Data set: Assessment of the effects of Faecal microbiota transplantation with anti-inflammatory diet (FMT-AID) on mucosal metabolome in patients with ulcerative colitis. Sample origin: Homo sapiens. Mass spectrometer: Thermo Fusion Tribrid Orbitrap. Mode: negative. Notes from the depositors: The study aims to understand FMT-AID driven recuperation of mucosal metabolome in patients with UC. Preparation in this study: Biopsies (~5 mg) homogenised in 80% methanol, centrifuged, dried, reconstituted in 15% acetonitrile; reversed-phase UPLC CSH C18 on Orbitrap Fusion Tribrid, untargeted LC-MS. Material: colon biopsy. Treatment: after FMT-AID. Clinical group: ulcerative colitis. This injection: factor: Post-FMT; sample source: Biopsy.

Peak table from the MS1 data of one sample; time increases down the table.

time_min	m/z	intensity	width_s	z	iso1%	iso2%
12.38	118.9325	2.9e4	7	-	-	-
12.38	241.0122	2.5e4	58	-	-	-
12.38	170.9442	2.1e4	77	-	-	-
12.38	150.9467	1.7e4	82	-	-	-
12.38	357.9222	1.5e4	50	-	-	-
12.38	130.9572	1.2e4	33	-	-	-
12.38	168.9908	1.1e4	19	-	-	-
12.41	238.9319	6.1e4	82	-	-	-
12.41	346.0565	2.7e4	58	-	-	-
12.41	452.9237	1.7e4	45	-	-	-
12.41	152.0023	1.2e4	18	-	-	-
12.41	137.0355	1.0e4	28	-	-	-
12.44	178.9778	7.3e4	80	-	-	-
12.44	121.9440	5.0e4	73	-	-	-
12.44	323.0292	4.1e4	77	-	-	-
12.44	329.8496	2.4e4	51	-	-	-
12.44	149.0468	1.5e4	45	-	-	-
12.44	298.8878	1.2e4	30	-	-	-
12.44	232.9321	1.2e4	40	-	-	-
12.44	127.8735	1.1e4	16	-	-	-
12.47	233.8613	7.5e4	63	-	-	-
12.47	279.8670	5.0e4	54	-	-	-
12.47	281.8640	3.2e4	59	-	-	-
12.47	256.9555	3.0e4	77	-	-	-
12.47	331.8468	2.1e4	47	-	-	-
12.47	342.0602	2.0e4	63	-	-	-
12.47	120.9076	2.0e4	86	-	-	-
12.47	216.9373	1.9e4	84	-	-	-
12.47	290.8739	1.2e4	51	-	-	-
12.47	193.0354	1.2e4	26	-	-	-
12.47	152.9785	1.2e4	28	-	-	-
12.47	159.9391	1.1e4	33	-	-	-
12.47	164.0353	1.1e4	28	-	-	-
12.47	116.0716	1.1e4	16	-	-	-
12.50	136.8631	1.3e5	19	-	-	-
12.50	104.9538	1.2e5	86	-	-	-
12.50	138.9801	5.4e4	52	-	-	-
12.50	148.9497	5.2e4	84	-	-	-
12.50	136.9644	5.1e4	61	-	-	-
12.50	235.8584	5.1e4	61	-	-	-
12.50	138.8601	2.3e4	52	-	-	-
12.50	143.9345	1.5e4	16	-	-	-
12.50	118.8996	1.5e4	58	-	-	-
12.50	299.9248	1.2e4	26	-	-	-
12.50	159.1026	1.2e4	43	-	-	-
12.50	225.9239	1.2e4	37	-	-	-
12.50	215.0330	1.2e4	21	-	-	-
12.50	162.8423	1.0e4	24	-	-	-
12.53	193.9520	4.6e4	54	-	-	-
12.53	257.0072	3.1e4	64	-	-	-
12.53	156.8954	3.1e4	80	-	-	-
12.53	324.5298	1.9e4	52	-	-	-
12.53	228.9030	1.5e4	64	-	-	-
12.53	576.8164	1.4e4	68	-	-	-
12.56	118.9326	3.1e4	14	-	-	-
12.56	271.9297	1.9e4	52	-	-	-
12.56	450.0809	1.2e4	26	-	-	-
12.56	141.0556	1.1e4	9	-	-	-
12.56	289.8955	1.1e4	26	-	-	-
12.59	296.8908	1.6e4	75	-	-	-
12.59	199.8941	1.2e4	33	-	-	-
12.59	230.9001	1.2e4	26	-	-	-
12.59	158.8927	1.2e4	28	-	-	-
12.59	351.9055	1.0e4	21	-	-	-
12.62	219.9516	4.8e4	63	-	-	-
12.62	154.8985	4.7e4	77	-	-	-
12.62	273.8323	4.0e4	63	-	-	-
12.62	289.9345	2.2e4	50	-	-	-
12.62	205.8834	1.9e4	56	-	-	-
12.62	176.8841	1.9e4	84	-	-	-
12.62	302.8996	1.6e4	91	-	-	-
12.62	520.8286	1.2e4	28	-	-	-
12.62	333.0429	1.2e4	7	-	-	-
12.64	169.8340	2.3e5	38	-	-	-
12.64	211.9181	2.1e5	59	-	-	-
12.64	163.8974	2.0e5	86	-	-	-
12.64	201.8893	1.9e5	55	-	-	-
12.64	271.8353	1.3e5	49	-	-	-
12.64	269.8383	1.3e5	49	-	-	-
12.64	174.8872	6.0e4	80	-	-	-
12.64	199.0014	2.3e4	73	-	-	-
12.64	438.5673	2.2e4	54	-	-	-
12.64	617.9606	1.6e4	63	-	-	-
12.64	547.9584	1.5e4	24	-	-	-
12.64	222.8423	1.3e4	63	-	-	-
12.64	96.9221	1.2e4	54	-	-	-
12.64	261.9397	1.2e4	30	-	-	-
12.64	236.8580	1.1e4	59	-	-	-
12.64	173.8943	1.0e4	24	-	-	-
12.67	203.8864	1.2e5	54	-	-	-
12.67	193.8575	9.6e4	45	-	-	-
12.67	171.8318	7.6e4	38	-	-	-
12.67	165.8944	5.6e4	86	-	-	-
12.67	150.8895	2.4e4	63	-	-	-
12.67	217.8503	2.2e4	61	-	-	-
12.67	164.8975	2.0e4	52	-	-	-
12.67	238.9370	1.8e4	64	-	-	-
12.67	338.8748	1.6e4	56	-	-	-
12.67	159.8963	1.3e4	38	-	-	-
12.67	359.8715	1.2e4	56	-	-	-
